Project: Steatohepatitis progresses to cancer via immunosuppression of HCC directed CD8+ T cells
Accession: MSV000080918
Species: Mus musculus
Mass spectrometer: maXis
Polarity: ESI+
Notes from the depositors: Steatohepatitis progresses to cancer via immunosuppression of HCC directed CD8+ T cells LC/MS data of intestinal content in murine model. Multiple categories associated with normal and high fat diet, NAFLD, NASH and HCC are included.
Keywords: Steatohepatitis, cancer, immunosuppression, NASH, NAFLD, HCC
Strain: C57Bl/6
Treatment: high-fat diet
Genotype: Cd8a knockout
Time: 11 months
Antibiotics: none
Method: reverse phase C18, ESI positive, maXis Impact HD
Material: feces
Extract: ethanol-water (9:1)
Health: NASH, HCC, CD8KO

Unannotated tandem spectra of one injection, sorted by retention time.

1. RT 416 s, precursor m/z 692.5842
m/e, Intensity
282.2812, 100
300.2946, 96
301.2964, 20
357.2805, 15
283.2855, 12
299.2025, 7
264.2737, 6
252.2709, 6
375.2959, 4
302.2944, 4
358.2863, 3
298.2733, 3
359.2836, 3
243.2200, 2
656.8449, 2
217.1300, 2
147.1166, 2
211.2094, 2

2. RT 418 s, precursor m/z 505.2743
m/e, Intensity
505.2741, 100
412.2289, 64
503.3663, 30
503.2955, 28
503.3280, 25
162.0240, 21
487.2575, 19
413.2278, 18
162.0589, 11
105.0709, 10
177.0896, 10
402.2442, 10
264.2634, 9
145.0639, 9
199.1510, 8
419.2282, 8
311.2562, 8
119.0880, 8

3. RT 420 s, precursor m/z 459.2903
m/e, Intensity
109.1001, 100
457.2555, 98
419.2182, 91
356.2636, 90
263.2417, 80
162.0244, 78
85.0285, 72
95.0489, 71
457.2231, 55
457.3258, 53
442.3294, 51
144.1373, 49
443.3409, 49
107.0870, 46
416.8884, 45
182.0146, 44
232.1236, 43
123.1220, 41

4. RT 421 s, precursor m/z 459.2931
m/e, Intensity
459.2903, 100
162.0248, 42
442.2685, 38
116.0193, 31
123.1212, 22
131.0871, 16
405.2409, 16
130.0522, 14
263.2054, 14
424.2483, 13
86.9901, 13
317.1487, 12
171.1152, 12
240.2679, 12
443.2827, 12
222.0791, 11
385.1468, 11
436.2251, 11

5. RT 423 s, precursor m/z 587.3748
m/e, Intensity
587.3740, 100
356.2652, 11
431.2174, 10
544.2743, 10
179.1459, 9
253.2100, 9
451.3164, 9
291.1945, 8
184.0780, 8
203.1354, 8
215.1845, 8
249.1474, 7
357.2700, 7
81.0682, 7
183.1370, 7
245.2249, 7
371.1319, 7
573.1386, 7

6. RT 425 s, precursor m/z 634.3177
m/e, Intensity
634.3226, 100
145.0673, 16
559.2834, 10
274.1111, 8
468.2563, 8
616.3060, 8
632.3193, 8
412.2396, 8
159.1173, 8
632.3963, 7
84.0449, 6
155.0892, 6
173.0443, 6
277.1616, 6
398.2506, 6
413.2821, 6
551.2891, 6
613.3359, 6

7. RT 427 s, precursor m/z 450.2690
m/e, Intensity
450.2726, 100
430.2427, 42
135.1222, 34
119.0873, 30
211.1489, 29
143.0895, 24
430.3009, 23
203.1560, 21
122.0381, 20
363.2403, 20
431.3080, 19
109.1033, 19
145.1067, 19
229.1984, 18
303.2324, 18
144.0947, 17
434.2426, 17
152.0562, 16

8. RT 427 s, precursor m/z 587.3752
m/e, Intensity
587.3715, 100
365.2755, 15
85.0279, 10
130.0514, 8
135.1177, 5
151.1115, 5
585.3879, 5
146.0287, 4
414.2746, 4
259.2076, 4
253.2059, 4
366.2758, 4
584.2358, 4
570.2610, 4
500.8095, 4
585.3300, 4
150.0576, 3
420.1866, 3

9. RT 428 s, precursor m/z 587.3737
m/e, Intensity
587.3729, 100
365.2729, 12
342.2416, 6
147.1158, 5
123.1126, 5
130.0857, 5
85.0274, 5
135.1168, 4
253.1931, 3
400.7697, 3
585.3130, 3
249.1166, 3
293.1647, 3
343.1238, 3
556.8729, 3
406.2758, 3
234.1426, 3
585.2659, 3

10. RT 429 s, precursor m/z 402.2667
m/e, Intensity
402.2712, 100
161.1299, 32
134.0489, 27
148.1207, 26
263.2396, 26
349.2693, 24
384.3337, 24
230.1934, 24
383.3424, 23
133.1025, 23
245.2254, 21
125.0714, 21
137.0949, 20
159.1188, 20
165.1657, 20
317.2295, 20
256.2171, 19
341.3058, 18

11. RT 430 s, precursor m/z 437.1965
m/e, Intensity
437.1978, 100
299.2627, 9
135.1159, 6
419.3496, 5
401.3534, 5
143.0879, 4
215.1796, 4
137.0959, 4
185.1446, 4
89.0093, 4
361.2509, 4
201.0918, 3
260.1758, 3
83.0881, 3
322.1682, 3
324.9816, 3
351.1640, 3
400.3273, 3

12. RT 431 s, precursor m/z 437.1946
m/e, Intensity
437.1936, 100
299.2622, 17
135.1172, 11
435.1974, 10
383.3305, 9
435.2613, 9
203.1125, 8
417.0777, 8
109.1076, 8
355.2813, 8
401.1466, 8
133.0641, 8
401.7057, 8
125.0639, 7
259.0997, 7
303.1920, 7
384.3331, 7
402.9837, 7

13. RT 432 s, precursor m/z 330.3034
m/e, Intensity
330.3067, 100
137.0621, 19
311.3052, 18
265.2504, 17
312.2936, 17
229.1713, 15
273.1722, 15
328.1984, 15
291.1436, 14
202.1040, 14
288.1466, 14
135.1145, 14
250.9978, 14
239.2413, 13
265.9014, 13
220.1116, 13
315.2421, 13
287.9711, 12

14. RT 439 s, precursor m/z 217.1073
m/e, Intensity
217.1095, 100
157.0110, 13
177.0051, 13
135.0976, 12
116.9891, 11
192.1217, 8
195.0137, 8
135.1186, 6

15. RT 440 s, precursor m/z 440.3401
m/e, Intensity
440.3421, 100
85.0284, 22
165.1782, 20
313.2800, 18
438.2026, 18
151.1191, 15
281.1030, 14
322.2102, 14
238.2573, 13
423.3199, 13
143.0962, 12
234.1086, 12
93.0690, 12
132.1040, 11
83.0851, 11
147.1195, 11
243.1537, 10
251.2000, 10

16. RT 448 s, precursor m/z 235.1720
m/e, Intensity
235.1728, 100
179.1096, 13
146.9982, 10
120.0805, 10
178.0691, 9
194.0837, 7
143.0594, 7
231.9340, 6
124.0511, 6
226.1306, 6
224.0468, 5
159.0069, 5
207.1180, 5
229.0760, 5

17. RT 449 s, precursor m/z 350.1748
m/e, Intensity
350.1760, 100
136.0544, 98
124.1192, 35
123.1164, 23
138.0550, 19
257.1691, 18
330.3298, 18
307.1578, 15
136.0210, 14
125.1172, 13
145.0468, 13
131.0066, 13
159.1178, 11
305.6785, 11
183.0788, 11
327.6875, 10
178.0504, 10
190.0204, 10

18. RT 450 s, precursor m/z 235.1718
m/e, Intensity
235.1733, 100
179.1075, 13
202.1436, 13
207.1332, 13
181.0425, 12
233.0859, 12
177.0329, 11
138.9974, 11
93.0668, 10
209.1786, 10
214.1486, 10
208.9726, 9
168.9464, 9
189.1094, 8

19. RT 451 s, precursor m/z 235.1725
m/e, Intensity
235.1712, 100
225.1159, 15
193.1394, 12
219.1373, 10
181.1262, 10
227.1403, 10
138.9724, 9
219.1095, 9
183.0184, 8
179.1146, 7
192.9841, 7

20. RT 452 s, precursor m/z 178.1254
m/e, Intensity
178.1245, 100
167.0257, 21
149.0155, 14
116.9925, 12
90.0156, 12
134.9975, 12
131.0071, 9
119.0540, 9
153.9550, 8
114.9741, 8

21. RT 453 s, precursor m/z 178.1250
m/e, Intensity
178.1247, 100
119.0488, 25
167.0225, 15
149.0118, 10
142.0351, 9
159.0053, 9

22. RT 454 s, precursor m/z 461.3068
m/e, Intensity
461.3105, 100
162.0223, 31
149.0957, 31
116.0180, 30
119.0877, 27
459.3012, 24
265.2520, 23
331.2339, 23
444.2770, 17
443.2987, 15
121.1042, 15
97.1024, 14
294.3310, 13
459.2328, 13
375.7096, 12
223.1426, 12
408.2215, 12
446.2918, 12

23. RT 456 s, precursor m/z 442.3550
m/e, Intensity
442.3527, 100
440.3347, 12
161.1360, 8
426.3258, 8
440.1799, 7
424.2483, 7
132.1111, 7
371.7377, 7
433.1884, 7
425.3473, 7
429.2442, 7
199.1414, 6
85.0293, 6
143.0881, 6
234.2473, 6
160.1182, 5
404.3255, 5
101.0675, 5

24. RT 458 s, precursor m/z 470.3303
m/e, Intensity
470.3284, 100
85.0277, 34
86.0331, 11
468.3174, 10
171.1132, 10
135.1185, 9
155.0144, 9
288.2475, 8
467.8329, 7
133.1054, 7
468.2361, 7
350.2760, 7
144.1038, 7
175.0760, 6
221.1211, 6
293.0121, 6
332.1210, 6
314.2780, 6

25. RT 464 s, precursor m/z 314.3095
m/e, Intensity
296.2992, 100
312.2939, 59
284.2986, 58
196.1253, 46
240.1369, 46
167.1505, 44
282.2626, 43
299.1324, 42
267.1395, 41
276.1504, 41
81.0686, 40
184.0491, 40
250.0601, 40
83.0863, 38
274.2173, 38
168.0297, 37
278.2975, 37
283.1422, 36

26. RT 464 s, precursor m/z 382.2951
m/e, Intensity
382.2914, 100
331.2293, 16
380.3198, 15
357.2321, 15
323.6989, 13
367.3321, 12
161.0319, 12
363.2490, 12
165.1298, 11
340.2327, 11
226.2312, 11
355.2136, 11
253.0740, 10
139.0805, 9
123.0937, 9
160.1043, 9
380.2704, 9
171.0649, 9

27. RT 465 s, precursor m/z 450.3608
m/e, Intensity
450.3570, 100
448.3365, 19
448.2638, 14
415.2970, 13
413.2833, 12
420.2087, 11
163.1537, 10
193.1223, 10
85.0308, 9
417.3095, 9
137.1362, 9
309.1461, 9
113.0257, 8
130.0658, 8
215.1741, 8
335.2129, 8
381.2882, 8
412.1691, 8

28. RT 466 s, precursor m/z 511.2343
m/e, Intensity
511.2351, 100
95.0858, 7
452.2194, 7
472.3515, 6
433.2136, 6
509.2826, 6
327.2946, 5
238.0769, 5
145.1017, 5
453.2295, 4
90.0449, 4
492.3376, 4
149.0152, 4
331.3024, 4
169.1304, 4
427.7641, 4
462.2819, 4
195.0064, 4

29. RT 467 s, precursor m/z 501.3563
m/e, Intensity
501.3575, 100
499.3039, 30
499.3764, 28
339.2906, 14
498.3658, 9
281.1555, 9
356.2095, 8
364.3177, 8
495.6675, 8
292.1758, 8
315.2527, 8
224.1172, 7
337.2299, 7
359.1880, 7
243.1550, 7
145.1024, 7
199.0358, 7
244.1329, 6

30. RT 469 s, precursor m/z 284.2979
m/e, Intensity
284.2997, 100
95.0836, 17
266.2908, 17
257.1567, 14
271.1294, 13
79.0534, 12
239.2317, 11
228.0402, 10
153.0512, 9
152.1538, 9
135.1165, 8
262.1277, 8
179.1803, 7
154.9426, 7
256.9700, 7
165.0167, 6
265.2505, 6
229.9783, 6
